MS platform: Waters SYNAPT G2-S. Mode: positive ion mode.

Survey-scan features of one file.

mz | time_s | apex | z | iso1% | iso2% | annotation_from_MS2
457.204 | 372 | 1.8e5 | - | - | - |
237.089 | 372 | 1.1e4 | - | - | - |
205.159 | 372 | 7.5e3 | - | - | - |
450.177 | 372 | 6.5e3 | - | - | - |
374.253 | 372 | 5.9e3 | - | - | - |
399.201 | 372 | 5.6e3 | - | - | - |
455.225 | 372 | 5.2e3 | - | - | - |
449.178 | 372 | 4.8e3 | - | - | - |
187.148 | 372 | 4.6e3 | - | - | - |
479.185 | 372 | 4.3e3 | - | - | - |
381.189 | 372 | 4.0e3 | - | - | - |
297.221 | 372 | 3.6e3 | - | - | - |
133.102 | 372 | 3.3e3 | - | - | - |
527.246 | 372 | 3.2e3 | - | - | - |
411.162 | 376 | 7.3e4 | 1 | 18 | - |
297.167 | 376 | 2.5e4 | - | - | - |
235.131 | 376 | 1.7e4 | - | - | - |
398.253 | 376 | 8.1e3 | - | - | - |
281.173 | 376 | 7.2e3 | - | - | - |
195.138 | 376 | 6.8e3 | - | - | - |
477.172 | 376 | 5.7e3 | - | - | - |
503.224 | 376 | 4.7e3 | - | - | - |
217.032 | 376 | 4.6e3 | - | - | - |
372.275 | 376 | 4.0e3 | - | - | - |
177.128 | 376 | 3.6e3 | - | - | - |
269.190 | 376 | 3.3e3 | - | - | - |
159.117 | 376 | 3.0e3 | - | - | - |
454.180 | 376 | 2.9e3 | - | - | - |
365.120 | 379 | 1.2e5 | 1 | 16 | - |
288.159 | 379 | 8.7e4 | 1 | 18 | - |
505.240 | 379 | 3.4e4 | 1 | 30 | - |
535.251 | 379 | 2.8e4 | - | - | - |
358.258 | 379 | 2.7e4 | - | - | - |
285.182 | 379 | 2.0e4 | - | - | - |
199.022 | 379 | 1.8e4 | - | - | - |
271.206 | 379 | 1.5e4 | - | - | - |
189.089 | 379 | 1.0e4 | - | - | - |
253.195 | 379 | 1.0e4 | - | - | - |
310.141 | 379 | 9.8e3 | - | - | - |
490.263 | 379 | 7.7e3 | - | - | - |
289.218 | 379 | 7.4e3 | - | - | - |
149.097 | 379 | 6.6e3 | - | - | - |
121.102 | 379 | 4.9e3 | - | - | - |
261.112 | 379 | 4.8e3 | - | - | - |
232.997 | 379 | 3.1e3 | - | - | - |
245.154 | 379 | 3.0e3 | - | - | - |
367.136 | 384 | 3.8e4 | 1 | 15 | - |
201.055 | 384 | 3.1e4 | - | - | - |
327.144 | 384 | 1.8e4 | - | - | - |
336.217 | 384 | 1.3e4 | - | - | - |
123.117 | 384 | 9.6e3 | - | - | - |
451.097 | 384 | 6.0e3 | - | - | - |
151.112 | 384 | 4.8e3 | - | - | - |
349.199 | 384 | 3.7e3 | - | - | - |
429.115 | 388 | 8.0e5 | 1 | 18 | 3 |
389.123 | 388 | 7.7e5 | 1 | 18 | 3 |
185.097 | 388 | 7.4e5 | 1 | 12 | - |
835.241 | 388 | 6.6e5 | 1 | 40 | 10 |
411.105 | 388 | 9.6e4 | 1 | 20 | - |
406.125 | 388 | 6.1e4 | 1 | 23 | - |
170.073 | 388 | 3.6e4 | - | - | - |
344.243 | 388 | 3.6e4 | - | - | - |
231.102 | 388 | 3.6e4 | - | - | - | C14H15O3+
152.063 | 388 | 3.2e4 | - | - | - |
153.070 | 388 | 3.0e4 | - | - | - |
445.088 | 388 | 2.9e4 | 1 | 21 | - |
307.097 | 388 | 2.5e4 | - | - | - |
141.071 | 388 | 2.4e4 | - | - | - |
325.107 | 388 | 2.4e4 | - | - | - |
227.107 | 388 | 2.3e4 | - | - | - |
478.207 | 388 | 1.9e4 | - | - | - |
293.136 | 388 | 1.6e4 | - | - | - |
169.065 | 388 | 1.5e4 | - | - | - |
154.077 | 388 | 1.3e4 | - | - | - |
773.260 | 388 | 1.3e4 | - | - | - |
343.118 | 388 | 1.2e4 | - | - | - |
424.160 | 388 | 1.2e4 | - | - | - |
353.102 | 388 | 1.2e4 | - | - | - |
400.269 | 388 | 1.1e4 | - | - | - |
155.086 | 388 | 1.0e4 | - | - | - |
385.059 | 388 | 9.7e3 | - | - | - |
142.077 | 388 | 8.2e3 | - | - | - |
353.157 | 388 | 7.9e3 | - | - | - |
115.055 | 388 | 7.7e3 | - | - | - |
192.081 | 388 | 7.2e3 | - | - | - |
165.071 | 388 | 7.0e3 | - | - | - |
255.102 | 388 | 6.5e3 | - | - | - |
184.089 | 388 | 5.2e3 | - | - | - |
490.206 | 388 | 5.2e3 | - | - | - |
172.976 | 388 | 4.9e3 | - | - | - |
277.142 | 388 | 4.3e3 | - | - | - |
213.091 | 388 | 3.9e3 | - | - | - |
453.172 | 388 | 3.8e3 | - | - | - |
287.200 | 388 | 3.5e3 | - | - | - |
128.063 | 388 | 3.4e3 | - | - | - |
314.175 | 388 | 3.1e3 | - | - | - |
237.148 | 388 | 3.0e3 | - | - | - |
253.084 | 393 | 4.6e4 | - | - | - |
529.261 | 393 | 1.8e4 | - | - | - |
426.107 | 393 | 1.5e4 | - | - | - |
135.118 | 393 | 7.8e3 | - | - | - |
291.121 | 393 | 7.1e3 | - | - | - |
223.044 | 393 | 6.4e3 | - | - | - |
460.045 | 393 | 4.3e3 | - | - | - |
343.136 | 393 | 3.7e3 | - | - | - |
415.193 | 393 | 3.0e3 | - | - | - |
274.144 | 396 | 3.1e4 | - | - | - |
465.173 | 396 | 9.6e3 | - | - | - |
437.178 | 396 | 3.4e3 | - | - | - |
314.233 | 401 | 4.8e5 | 1 | 16 | - |
356.243 | 401 | 2.4e4 | - | - | - |
459.220 | 401 | 1.4e4 | - | - | - |
430.295 | 401 | 7.6e3 | - | - | - |
295.151 | 401 | 5.7e3 | - | - | - |
149.096 | 401 | 4.9e3 | - | - | - |
204.087 | 401 | 4.4e3 | - | - | - |
451.193 | 405 | 4.4e3 | 1 | 26 | - |
358.259 | 408 | 3.8e5 | - | - | - |
199.022 | 408 | 2.2e4 | - | - | - |
439.193 | 408 | 6.4e3 | 1 | 24 | - |
219.175 | 408 | 6.3e3 | - | - | - |
476.191 | 408 | 5.6e3 | 1 | 27 | - |
355.263 | 408 | 4.8e3 | - | - | - |
533.272 | 408 | 4.8e3 | - | - | - |
435.198 | 408 | 4.8e3 | 1 | 22 | - |
161.133 | 408 | 4.3e3 | - | - | - |
147.117 | 408 | 2.9e3 | - | - | - |
589.297 | 408 | 2.7e3 | - | - | - |
535.287 | 413 | 8.6e4 | - | - | - | C27H44NaO9+
257.226 | 413 | 4.8e4 | - | - | - |
441.209 | 413 | 2.6e4 | 1 | 21 | - |
485.235 | 413 | 6.7e3 | - | - | - |
300.159 | 413 | 4.5e3 | - | - | - |
265.178 | 413 | 4.0e3 | - | - | - |
369.151 | 413 | 3.8e3 | - | - | - |
323.183 | 413 | 3.2e3 | - | - | - |
189.164 | 413 | 3.1e3 | - | - | - |
322.142 | 413 | 3.1e3 | - | - | - |
521.270 | 413 | 3.0e3 | - | - | - |
328.248 | 417 | 7.4e4 | - | - | - |
467.152 | 417 | 6.2e4 | - | - | - |
209.118 | 417 | 4.7e4 | - | - | - |
233.190 | 417 | 1.1e4 | - | - | - |
261.110 | 417 | 6.9e3 | 1 | 16 | - |
393.151 | 417 | 3.2e3 | - | - | - |
489.245 | 422 | 7.4e4 | - | - | - |
255.211 | 422 | 5.9e4 | - | - | - | C19H27+
437.214 | 422 | 3.7e4 | 1 | 22 | - |
454.292 | 422 | 1.8e4 | - | - | - |
273.221 | 422 | 1.5e4 | - | - | - |
251.128 | 422 | 9.0e3 | - | - | - |
340.248 | 422 | 6.4e3 | - | - | - |
203.180 | 422 | 5.7e3 | - | - | - |
479.224 | 422 | 4.6e3 | - | - | - |
215.180 | 422 | 4.2e3 | - | - | - |
199.149 | 422 | 3.7e3 | - | - | - |
455.225 | 422 | 2.7e3 | - | - | - |
414.300 | 430 | 5.0e4 | 1 | 25 | - |
405.152 | 430 | 3.8e3 | - | - | - |
339.268 | 430 | 2.8e3 | - | - | - |
342.264 | 433 | 1.5e4 | - | - | - |
513.266 | 433 | 1.0e4 | - | - | - |
443.223 | 433 | 4.0e3 | - | - | - |
185.096 | 437 | 1.1e5 | - | - | - |
357.278 | 437 | 1.0e4 | 1 | 25 | - |
288.289 | 437 | 7.4e3 | 1 | 18 | - |
153.070 | 437 | 5.2e3 | - | - | - |
152.063 | 437 | 4.1e3 | - | - | - |
141.070 | 437 | 3.4e3 | - | - | - |
419.203 | 445 | 3.5e3 | 1 | 22 | - |
416.315 | 450 | 3.9e4 | - | - | - | C26H42NO3+
531.219 | 453 | 4.6e3 | - | - | - |
449.251 | 453 | 3.0e3 | 1 | 27 | - |
350.254 | 462 | 2.9e3 | 1 | 24 | - |
316.321 | 470 | 3.8e4 | - | - | - |
307.188 | 486 | 5.0e3 | - | - | - |
359.240 | 489 | 4.9e4 | - | - | - |
332.331 | 489 | 5.7e3 | 1 | 21 | - |
139.988 | 506 | 4.4e3 | 1 | 11 | - |
235.169 | 509 | 4.3e3 | - | - | - |
360.362 | 514 | 3.3e3 | - | - | - |
322.272 | 514 | 3.2e3 | - | - | - |
365.136 | 517 | 3.0e4 | 1 | 22 | - |
335.219 | 517 | 3.4e3 | - | - | - |
381.108 | 517 | 3.3e3 | - | - | - |
335.125 | 521 | 1.9e4 | - | - | - |
351.099 | 521 | 9.5e3 | - | - | - |
269.208 | 521 | 6.8e3 | - | - | - |
313.235 | 521 | 6.8e3 | - | - | - |
301.141 | 529 | 6.1e4 | - | - | - |
283.224 | 542 | 8.4e3 | - | - | - |
327.250 | 542 | 6.6e3 | - | - | - |
331.224 | 546 | 9.3e3 | - | - | - |
419.276 | 546 | 5.6e3 | - | - | - |
350.266 | 546 | 4.8e3 | - | - | - |
363.250 | 549 | 4.0e3 | - | - | - |
297.240 | 557 | 1.3e4 | 1 | 19 | - |
341.266 | 562 | 1.1e4 | 1 | 19 | - |
385.293 | 562 | 7.0e3 | - | - | - |
429.319 | 562 | 3.4e3 | - | - | - |
